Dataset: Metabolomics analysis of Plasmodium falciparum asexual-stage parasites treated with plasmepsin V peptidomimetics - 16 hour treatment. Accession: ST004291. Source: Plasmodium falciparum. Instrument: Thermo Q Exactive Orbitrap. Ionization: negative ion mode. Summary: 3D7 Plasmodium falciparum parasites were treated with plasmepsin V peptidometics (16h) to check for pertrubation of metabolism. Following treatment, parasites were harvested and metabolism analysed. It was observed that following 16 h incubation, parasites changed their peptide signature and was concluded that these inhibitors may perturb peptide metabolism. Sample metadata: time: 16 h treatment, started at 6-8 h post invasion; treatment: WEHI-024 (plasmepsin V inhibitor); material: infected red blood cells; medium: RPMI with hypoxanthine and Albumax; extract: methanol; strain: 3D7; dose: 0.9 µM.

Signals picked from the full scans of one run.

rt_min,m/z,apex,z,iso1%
7.51,207.139,1.7e5,-,-
7.51,213.186,8.4e4,-,-
7.51,386.182,7.9e4,-,-
7.51,138.020,7.2e4,-,-
7.51,262.096,6.7e4,-,-
7.51,134.061,6.3e4,-,-
7.51,213.150,5.9e4,-,-
7.52,876.692,2.8e5,-,-
7.52,94.981,2.5e5,-,-
7.52,847.659,2.1e5,-,-
7.52,112.986,1.8e5,-,-
7.52,281.249,8.9e4,-,-
7.52,242.071,8.1e4,-,-
7.54,171.139,1.6e5,-,-
7.54,250.145,5.8e4,-,-
7.54,464.314,5.5e4,-,-
7.56,151.015,3.1e5,-,-
7.56,339.200,1.6e5,-,-
7.56,652.790,1.3e5,-,-
7.56,222.086,1.3e5,-,-
7.56,171.012,1.1e5,-,-
7.57,227.092,3.1e5,-,-
7.57,294.179,3.1e5,-,-
7.57,569.265,2.0e5,-,-
7.57,240.065,1.3e5,-,-
7.57,480.309,1.3e5,-,-
7.59,663.259,3.3e5,-,-
7.59,173.118,3.0e5,-,-
7.59,448.307,2.9e5,-,-
7.59,524.298,2.9e5,-,-
7.59,199.098,2.6e5,-,-
7.59,260.130,2.6e5,-,-
7.59,327.117,2.5e5,-,-
7.59,725.259,2.5e5,-,-
7.59,254.103,2.4e5,-,-
7.59,169.087,2.3e5,-,-
7.59,623.240,1.6e5,-,-
7.59,187.134,1.5e5,-,-
7.59,1132.771,1.3e5,-,-
7.59,583.344,1.1e5,-,-
